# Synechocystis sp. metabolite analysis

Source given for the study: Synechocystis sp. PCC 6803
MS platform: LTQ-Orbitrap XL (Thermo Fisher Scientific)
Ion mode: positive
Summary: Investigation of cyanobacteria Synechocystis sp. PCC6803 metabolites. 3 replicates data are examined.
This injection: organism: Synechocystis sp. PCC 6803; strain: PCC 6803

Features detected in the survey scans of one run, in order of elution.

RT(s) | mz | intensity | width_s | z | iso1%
867 | 578.016 | 1.5e5 | 22 | - | -
867 | 1023.947 | 1.5e5 | 16 | - | -
867 | 822.963 | 1.5e5 | 22 | - | -
867 | 856.909 | 1.5e5 | 16 | - | -
867 | 785.007 | 1.4e5 | 22 | - | -
867 | 780.997 | 1.1e5 | 16 | 1 | 46
867 | 584.024 | 1.0e5 | 22 | - | -
867 | 450.933 | 9.9e4 | 16 | - | -
867 | 361.903 | 9.1e4 | 37 | - | -
867 | 1133.044 | 9.0e4 | 16 | 1 | 51
867 | 339.077 | 9.0e4 | 19 | - | -
867 | 1111.063 | 8.9e4 | 13 | - | -
867 | 1003.963 | 8.6e4 | 16 | - | -
867 | 546.912 | 8.1e4 | 22 | - | -
867 | 601.996 | 7.9e4 | 22 | - | -
867 | 729.923 | 7.8e4 | 22 | - | -
867 | 966.007 | 7.7e4 | 13 | - | -
867 | 416.987 | 7.6e4 | 19 | - | -
867 | 675.993 | 7.3e4 | 16 | - | -
867 | 621.980 | 7.0e4 | 22 | - | -
867 | 399.015 | 6.2e4 | 26 | - | -
867 | 595.988 | 5.2e4 | 16 | - | -
867 | 735.931 | 5.2e4 | 23 | - | -
867 | 938.044 | 5.2e4 | 16 | - | -
867 | 825.560 | 4.7e4 | 13 | - | -
867 | 361.059 | 3.9e4 | 19 | - | -
870 | 321.949 | 2.2e5 | 37 | - | -
870 | 556.034 | 2.1e5 | 19 | - | -
870 | 926.053 | 2.0e5 | 13 | - | -
870 | 506.958 | 1.5e5 | 22 | - | -
870 | 540.060 | 1.5e5 | 16 | - | -
870 | 736.273 | 1.4e5 | 9 | - | -
870 | 1095.088 | 1.1e5 | 13 | - | -
870 | 785.262 | 1.1e5 | 9 | - | -
870 | 1248.749 | 9.5e4 | 16 | - | -
870 | 333.069 | 7.1e4 | 16 | - | -
870 | 940.875 | 6.6e4 | 16 | - | -
870 | 872.123 | 6.3e4 | 13 | - | -
870 | 691.967 | 5.9e4 | 19 | - | -
870 | 913.911 | 5.2e4 | 26 | - | -
870 | 844.539 | 5.2e4 | 13 | - | -
870 | 765.023 | 5.0e4 | 13 | - | -
873 | 273.136 | 2.3e5 | 69 | - | -
873 | 305.975 | 1.2e5 | 33 | - | -
873 | 490.984 | 1.0e5 | 26 | - | -
873 | 921.897 | 9.9e4 | 26 | 2 | 74
873 | 186.016 | 7.8e4 | 19 | - | -
873 | 518.171 | 7.8e4 | 27 | - | -
873 | 223.976 | 6.6e4 | 22 | - | -
873 | 936.914 | 4.3e4 | 22 | - | -
876 | 1043.473 | 6.0e4 | 14 | - | -
876 | 307.096 | 6.0e4 | 13 | - | -
876 | 601.002 | 5.5e4 | 22 | - | -
876 | 771.010 | 4.0e4 | 16 | - | -
879 | 617.946 | 1.1e5 | 14 | - | -
879 | 601.972 | 1.1e5 | 14 | - | -
879 | 357.025 | 8.6e4 | 14 | - | -
879 | 548.042 | 8.2e4 | 14 | - | -
879 | 467.058 | 7.2e4 | 20 | - | -
879 | 514.940 | 5.9e4 | 14 | - | -
879 | 213.063 | 4.9e4 | 14 | - | -
879 | 451.084 | 3.6e4 | 14 | - | -
883 | 1127.472 | 9.2e4 | 24 | 1 | 60
883 | 478.942 | 8.1e4 | 17 | - | -
883 | 604.852 | 6.2e4 | 14 | - | -
883 | 327.957 | 6.0e4 | 33 | - | -
883 | 257.053 | 4.9e4 | 17 | - | -
887 | 429.851 | 2.5e5 | 17 | - | -
887 | 497.838 | 2.3e5 | 17 | - | -
887 | 313.941 | 1.8e5 | 27 | - | -
887 | 277.139 | 1.8e5 | 21 | - | -
887 | 397.861 | 1.7e5 | 20 | - | -
887 | 581.799 | 1.6e5 | 20 | - | -
887 | 229.980 | 1.5e5 | 20 | - | -
887 | 481.864 | 1.5e5 | 17 | - | -
887 | 513.812 | 1.4e5 | 17 | - | -
887 | 381.887 | 1.2e5 | 23 | - | -
887 | 636.842 | 1.1e5 | 14 | - | -
887 | 665.761 | 1.0e5 | 13 | - | -
887 | 597.773 | 9.6e4 | 13 | - | -
887 | 649.787 | 8.8e4 | 17 | - | -
887 | 431.849 | 8.7e4 | 17 | - | -
887 | 415.875 | 8.5e4 | 17 | - | -
887 | 499.836 | 8.1e4 | 17 | - | -
887 | 720.803 | 7.0e4 | 14 | - | -
887 | 583.798 | 6.7e4 | 13 | - | -
887 | 465.848 | 6.6e4 | 20 | - | -
887 | 515.810 | 6.1e4 | 20 | - | -
887 | 465.890 | 5.8e4 | 13 | - | -
887 | 681.735 | 5.6e4 | 13 | - | -
887 | 833.683 | 5.6e4 | 13 | - | -
887 | 599.772 | 4.4e4 | 17 | - | -
887 | 519.778 | 4.4e4 | 24 | - | -
887 | 346.893 | 4.2e4 | 14 | - | -
887 | 483.862 | 4.0e4 | 20 | - | -
887 | 567.824 | 4.0e4 | 13 | - | -
887 | 817.710 | 3.7e4 | 17 | - | -
887 | 479.863 | 3.3e4 | 13 | - | -
890 | 1018.374 | 1.8e5 | 23 | 1 | 50
890 | 397.903 | 1.7e5 | 17 | - | -
890 | 331.080 | 1.6e5 | 13 | - | -
890 | 565.825 | 1.3e5 | 13 | - | -
890 | 503.804 | 6.8e4 | 17 | - | -
890 | 749.722 | 6.5e4 | 13 | - | -
890 | 848.872 | 6.4e4 | 30 | 2 | 57
890 | 1002.400 | 6.2e4 | 20 | 1 | 55
890 | 549.852 | 6.2e4 | 20 | - | -
890 | 733.748 | 5.4e4 | 17 | - | -
890 | 487.830 | 5.2e4 | 30 | - | -
890 | 667.759 | 5.1e4 | 17 | - | -
890 | 365.913 | 5.0e4 | 27 | - | -
890 | 295.009 | 4.9e4 | 20 | - | -
890 | 587.765 | 4.7e4 | 17 | - | -
890 | 764.665 | 4.4e4 | 26 | - | -
890 | 980.418 | 3.8e4 | 20 | - | -
890 | 633.813 | 3.8e4 | 20 | - | -
890 | 366.010 | 3.7e4 | 17 | - | -
890 | 381.929 | 3.6e4 | 17 | - | -
890 | 901.671 | 3.6e4 | 13 | - | -
890 | 246.917 | 3.5e4 | 34 | - | -
890 | 571.792 | 3.3e4 | 16 | - | -
894 | 184.027 | 1.9e5 | 13 | - | -
894 | 243.965 | 1.6e5 | 13 | - | -
894 | 973.364 | 1.1e5 | 24 | 1 | 50
894 | 206.009 | 8.2e4 | 13 | - | -
894 | 626.693 | 7.0e4 | 23 | - | -
894 | 297.895 | 6.9e4 | 13 | - | -
894 | 281.921 | 5.0e4 | 13 | - | -
894 | 780.640 | 4.3e4 | 20 | - | -
894 | 1139.597 | 3.9e4 | 34 | - | -
894 | 248.933 | 3.8e4 | 26 | - | -
894 | 255.091 | 3.7e4 | 23 | - | -
896 | 458.770 | 2.5e5 | 27 | - | -
896 | 542.731 | 1.4e5 | 27 | - | -
896 | 380.774 | 1.4e5 | 30 | - | -
896 | 279.939 | 1.2e5 | 16 | - | -
896 | 214.850 | 1.2e5 | 30 | - | -
896 | 678.706 | 1.1e5 | 26 | - | -
896 | 512.781 | 1.1e5 | 26 | - | -
896 | 460.768 | 1.0e5 | 27 | - | -
896 | 694.680 | 1.0e5 | 23 | - | -
896 | 376.806 | 1.0e5 | 27 | - | -
896 | 528.755 | 9.5e4 | 26 | - | -
896 | 532.723 | 8.6e4 | 26 | - | -
896 | 612.717 | 7.7e4 | 23 | - | -
896 | 293.053 | 7.1e4 | 20 | - | -
896 | 347.926 | 7.1e4 | 16 | - | -
896 | 544.729 | 6.7e4 | 23 | - | -
896 | 366.799 | 6.4e4 | 26 | - | -
896 | 846.629 | 6.3e4 | 23 | - | -
896 | 596.743 | 5.5e4 | 26 | - | -
896 | 680.704 | 5.2e4 | 26 | - | -
896 | 515.848 | 5.0e4 | 12 | - | -
896 | 862.603 | 4.5e4 | 20 | - | -
896 | 548.697 | 4.4e4 | 23 | - | -
896 | 930.591 | 4.2e4 | 20 | - | -
896 | 628.691 | 4.0e4 | 16 | - | -
896 | 830.655 | 4.0e4 | 26 | - | -
896 | 914.617 | 3.8e4 | 16 | - | -
896 | 268.025 | 3.8e4 | 34 | - | -
896 | 700.646 | 3.8e4 | 23 | - | -
896 | 935.408 | 3.6e4 | 16 | - | -
896 | 331.952 | 3.5e4 | 20 | - | -
896 | 684.672 | 3.5e4 | 23 | - | -
896 | 272.873 | 3.5e4 | 26 | - | -
896 | 890.352 | 3.4e4 | 26 | 2 | 66
896 | 848.627 | 3.4e4 | 16 | - | -
899 | 296.813 | 2.6e5 | 30 | - | -
899 | 280.839 | 2.5e5 | 30 | - | -
899 | 510.783 | 2.4e5 | 26 | - | -
899 | 364.800 | 2.1e5 | 26 | - | -
899 | 245.115 | 1.9e5 | 50 | - | -
899 | 610.719 | 1.8e5 | 26 | - | -
899 | 180.003 | 1.6e5 | 16 | - | -
899 | 594.745 | 1.6e5 | 26 | - | -
899 | 192.910 | 1.4e5 | 38 | - | -
899 | 176.894 | 1.3e5 | 37 | - | -
899 | 448.762 | 1.2e5 | 26 | - | -
899 | 578.771 | 1.0e5 | 30 | - | -
899 | 432.788 | 1.0e5 | 27 | - | -
899 | 344.859 | 9.0e4 | 30 | - | -
899 | 263.965 | 8.2e4 | 16 | - | -
899 | 516.749 | 7.5e4 | 26 | - | -
899 | 1125.637 | 7.5e4 | 76 | 1 | 70
899 | 662.732 | 7.3e4 | 26 | - | -
899 | 762.668 | 7.1e4 | 26 | - | -
899 | 616.684 | 7.1e4 | 23 | - | -
899 | 310.829 | 7.0e4 | 30 | - | -
899 | 298.811 | 6.7e4 | 26 | - | -
899 | 840.885 | 6.6e4 | 42 | - | -
899 | 778.641 | 6.4e4 | 23 | - | -
899 | 464.736 | 6.4e4 | 23 | - | -
899 | 1619.823 | 6.3e4 | 37 | 1 | 97
899 | 746.694 | 6.3e4 | 26 | - | -
899 | 431.887 | 6.1e4 | 12 | - | -
899 | 382.772 | 5.8e4 | 23 | - | -
899 | 363.900 | 5.4e4 | 16 | - | -
899 | 710.654 | 5.2e4 | 20 | - | -
899 | 450.760 | 5.2e4 | 26 | - | -
899 | 326.845 | 4.6e4 | 26 | - | -
899 | 696.678 | 4.6e4 | 23 | - | -
899 | 499.875 | 4.4e4 | 13 | - | -
899 | 391.030 | 4.3e4 | 12 | - | -
899 | 445.002 | 4.2e4 | 17 | - | -
899 | 294.843 | 4.0e4 | 23 | - | -
899 | 664.730 | 3.8e4 | 23 | - | -
899 | 534.721 | 3.5e4 | 26 | - | -
899 | 946.564 | 3.3e4 | 16 | - | -
903 | 294.855 | 8.3e4 | 26 | - | -
903 | 600.710 | 6.6e4 | 23 | - | -
903 | 282.837 | 5.6e4 | 26 | - | -
903 | 255.102 | 3.7e4 | 23 | - | -
906 | 315.900 | 2.0e5 | 14 | - | -
906 | 447.030 | 1.9e5 | 30 | 1 | 17
906 | 293.918 | 1.6e5 | 17 | - | -
906 | 231.938 | 1.6e5 | 17 | - | -
906 | 331.874 | 1.6e5 | 14 | - | -
906 | 247.912 | 1.5e5 | 14 | - | -
906 | 399.861 | 1.3e5 | 14 | - | -
906 | 483.822 | 8.4e4 | 19 | - | -
906 | 415.835 | 8.1e4 | 14 | - | -
906 | 211.955 | 7.5e4 | 14 | - | -
906 | 233.079 | 7.4e4 | 72 | - | -
906 | 567.784 | 6.5e4 | 14 | - | -
906 | 530.991 | 6.1e4 | 26 | - | -
906 | 367.871 | 5.8e4 | 14 | - | -
906 | 545.007 | 5.8e4 | 23 | - | -
906 | 383.845 | 4.9e4 | 14 | - | -
906 | 1520.461 | 4.8e4 | 51 | 3 | 151
906 | 317.898 | 4.0e4 | 14 | - | -
906 | 489.788 | 4.0e4 | 14 | - | -
906 | 635.771 | 3.9e4 | 14 | - | -
906 | 325.105 | 3.8e4 | 61 | - | -
906 | 404.089 | 3.7e4 | 14 | - | -
906 | 401.859 | 3.3e4 | 14 | - | -
910 | 366.133 | 2.3e5 | 17 | - | -
910 | 277.944 | 1.4e5 | 17 | - | -
910 | 161.092 | 1.2e5 | 17 | - | -
910 | 504.156 | 1.2e5 | 14 | - | -
910 | 383.887 | 8.9e4 | 17 | - | -
910 | 515.017 | 7.5e4 | 27 | - | -
910 | 302.109 | 7.0e4 | 21 | - | -
910 | 551.810 | 6.3e4 | 14 | - | -
910 | 351.897 | 5.0e4 | 17 | - | -
910 | 614.953 | 3.5e4 | 23 | - | -
910 | 1140.612 | 3.5e4 | 26 | - | -
910 | 306.938 | 3.5e4 | 19 | - | -
910 | 1140.589 | 3.3e4 | 27 | - | -
913 | 494.809 | 2.0e5 | 27 | - | -
913 | 264.865 | 1.8e5 | 31 | - | -
913 | 158.964 | 1.7e5 | 14 | - | -
913 | 431.056 | 1.7e5 | 32 | - | -
913 | 299.926 | 1.5e5 | 21 | - | -
913 | 348.826 | 1.5e5 | 30 | - | -
913 | 562.797 | 1.1e5 | 14 | - | -
913 | 261.970 | 9.4e4 | 22 | - | -
913 | 266.075 | 9.3e4 | 14 | - | -
913 | 325.043 | 9.0e4 | 36 | - | -
913 | 840.384 | 8.1e4 | 45 | 1 | 60
913 | 646.758 | 8.1e4 | 21 | - | -
913 | 400.955 | 7.1e4 | 14 | - | -
913 | 298.114 | 6.8e4 | 14 | - | -
913 | 416.814 | 6.7e4 | 14 | - | -
913 | 451.874 | 6.3e4 | 17 | - | -
913 | 500.775 | 5.5e4 | 27 | - | -
913 | 529.033 | 5.4e4 | 21 | - | -
913 | 496.808 | 5.2e4 | 27 | - | -
913 | 310.871 | 4.0e4 | 11 | - | -
913 | 583.005 | 3.6e4 | 11 | - | -
913 | 290.964 | 3.5e4 | 32 | - | -
917 | 546.823 | 2.3e5 | 15 | - | -
917 | 614.810 | 1.9e5 | 15 | - | -
917 | 400.840 | 1.7e5 | 22 | - | -
917 | 283.952 | 1.7e5 | 15 | - | -
917 | 332.853 | 1.6e5 | 22 | - | -
917 | 384.981 | 1.3e5 | 22 | - | -
917 | 260.897 | 1.3e5 | 22 | - | -
917 | 297.967 | 1.3e5 | 25 | - | -
917 | 245.996 | 1.3e5 | 18 | - | -
917 | 419.927 | 1.0e5 | 15 | - | -
917 | 766.759 | 9.0e4 | 11 | - | -
917 | 328.885 | 7.7e4 | 25 | - | -
917 | 552.789 | 7.1e4 | 18 | - | -
917 | 412.846 | 6.9e4 | 15 | - | -
917 | 215.964 | 6.7e4 | 22 | - | -
917 | 278.881 | 5.7e4 | 53 | - | -
917 | 152.956 | 3.7e4 | 53 | - | -
920 | 244.923 | 1.7e5 | 50 | - | -
920 | 468.827 | 1.4e5 | 36 | - | -
920 | 536.815 | 1.1e5 | 33 | - | -
920 | 886.760 | 1.0e5 | 18 | - | -
920 | 682.253 | 9.5e4 | 22 | - | -
920 | 351.939 | 9.3e4 | 15 | - | -
920 | 499.043 | 9.1e4 | 53 | - | -
920 | 226.909 | 8.6e4 | 67 | - | -
920 | 396.872 | 8.3e4 | 22 | - | -
920 | 294.897 | 7.6e4 | 60 | - | -
920 | 1022.735 | 7.3e4 | 15 | - | -
920 | 604.802 | 6.9e4 | 32 | - | -
920 | 176.936 | 6.8e4 | 50 | - | -
920 | 403.953 | 6.7e4 | 15 | - | -
920 | 520.956 | 6.0e4 | 15 | - | -
920 | 808.765 | 5.7e4 | 29 | - | -
920 | 539.927 | 4.9e4 | 22 | - | -
920 | 736.809 | 4.5e4 | 15 | - | -
920 | 762.759 | 4.4e4 | 36 | - | -
920 | 466.984 | 3.9e4 | 22 | - | -
920 | 874.879 | 3.5e4 | 89 | - | -
924 | 734.811 | 2.5e5 | 39 | - | -
924 | 384.866 | 2.4e5 | 56 | - | -
924 | 666.824 | 2.3e5 | 32 | 1 | 10
924 | 802.799 | 2.0e5 | 36 | 1 | 15
924 | 990.787 | 1.7e5 | 42 | - | -
924 | 870.786 | 1.6e5 | 32 | 1 | 20
924 | 192.024 | 1.5e5 | 50 | - | -
924 | 938.774 | 1.4e5 | 36 | - | -
924 | 588.828 | 1.3e5 | 49 | - | -
924 | 1006.761 | 1.3e5 | 25 | 1 | 16
924 | 656.816 | 1.2e5 | 46 | - | -
924 | 1002.400 | 1.2e5 | 25 | 1 | 40
924 | 281.994 | 1.0e5 | 46 | - | -
924 | 724.803 | 9.9e4 | 49 | - | -
924 | 504.982 | 9.5e4 | 22 | - | -
924 | 436.994 | 9.0e4 | 29 | - | -
924 | 390.989 | 7.7e4 | 29 | - | -
924 | 860.778 | 7.4e4 | 42 | - | -
924 | 347.025 | 7.3e4 | 32 | - | -
924 | 417.968 | 6.9e4 | 36 | - | -
924 | 1308.531 | 6.7e4 | 29 | 1 | 56
924 | 1090.722 | 6.7e4 | 22 | - | -
924 | 740.777 | 6.5e4 | 25 | - | -
924 | 542.823 | 6.1e4 | 42 | - | -
924 | 610.810 | 6.0e4 | 46 | - | -
924 | 488.876 | 6.0e4 | 56 | - | -
924 | 349.981 | 5.9e4 | 46 | - | -
924 | 338.861 | 5.9e4 | 46 | - | -
924 | 755.020 | 5.2e4 | 49 | - | -
924 | 635.018 | 5.2e4 | 56 | - | -
924 | 944.740 | 4.7e4 | 36 | - | -
924 | 876.753 | 4.7e4 | 25 | - | -
924 | 1034.710 | 4.5e4 | 39 | - | -
924 | 1278.710 | 4.5e4 | 36 | - | -
924 | 703.006 | 4.5e4 | 39 | - | -
924 | 908.873 | 4.4e4 | 36 | - | -
924 | 368.850 | 4.4e4 | 29 | - | -
924 | 626.784 | 4.0e4 | 39 | - | -
924 | 1158.710 | 4.0e4 | 32 | - | -
924 | 436.838 | 4.0e4 | 42 | - | -
924 | 406.963 | 3.7e4 | 25 | - | -
924 | 158.967 | 3.6e4 | 56 | - | -
924 | 890.994 | 3.5e4 | 49 | - | -
924 | 501.930 | 3.4e4 | 15 | - | -
924 | 678.912 | 3.4e4 | 18 | - | -
924 | 244.930 | 3.4e4 | 46 | - | -
924 | 1346.698 | 3.4e4 | 32 | - | -
924 | 621.931 | 3.3e4 | 39 | - | -
928 | 452.853 | 2.5e5 | 46 | - | -
928 | 278.923 | 2.4e5 | 53 | - | -
928 | 299.085 | 2.2e5 | 22 | - | -
928 | 520.841 | 2.2e5 | 53 | - | -
928 | 922.800 | 1.9e5 | 42 | - | -
928 | 624.851 | 1.6e5 | 46 | - | -
928 | 321.067 | 1.4e5 | 18 | - | -
928 | 640.842 | 1.1e5 | 46 | - | -
928 | 708.829 | 1.0e5 | 42 | - | -
928 | 343.049 | 9.0e4 | 22 | - | -
928 | 1074.748 | 8.2e4 | 39 | - | -
928 | 214.006 | 8.2e4 | 42 | - | -
928 | 526.964 | 7.4e4 | 25 | - | -
928 | 640.825 | 6.7e4 | 39 | - | -
928 | 1018.735 | 6.7e4 | 39 | - | -
928 | 433.018 | 6.1e4 | 18 | - | -
928 | 322.886 | 5.8e4 | 42 | - | -
928 | 950.747 | 5.7e4 | 42 | - | -
928 | 594.951 | 5.7e4 | 18 | - | -
928 | 420.863 | 5.4e4 | 53 | - | -
928 | 485.956 | 4.9e4 | 39 | - | -
928 | 646.808 | 4.8e4 | 42 | - | -
928 | 501.005 | 4.7e4 | 18 | - | -
928 | 365.031 | 4.7e4 | 14 | - | -
928 | 662.939 | 4.6e4 | 25 | - | -
928 | 553.943 | 4.1e4 | 36 | - | -
928 | 1170.684 | 3.9e4 | 39 | - | -
928 | 730.769 | 3.5e4 | 49 | - | -
928 | 578.820 | 3.3e4 | 42 | - | -
931 | 569.068 | 2.6e5 | 18 | - | -
931 | 608.877 | 2.0e5 | 46 | - | -
931 | 705.043 | 1.7e5 | 18 | - | -
931 | 540.889 | 1.7e5 | 49 | - | -
931 | 551.057 | 1.6e5 | 56 | - | -
931 | 449.067 | 1.4e5 | 18 | - | -
931 | 556.863 | 1.3e5 | 56 | - | -
931 | 653.029 | 1.1e5 | 14 | - | -
931 | 773.030 | 1.1e5 | 14 | - | -
931 | 517.054 | 1.0e5 | 18 | - | -
931 | 472.902 | 1.0e5 | 49 | - | -
931 | 619.044 | 1.0e5 | 53 | - | -
931 | 721.016 | 9.4e4 | 14 | - | -
931 | 183.975 | 9.2e4 | 63 | - | -
931 | 687.032 | 8.9e4 | 49 | - | -
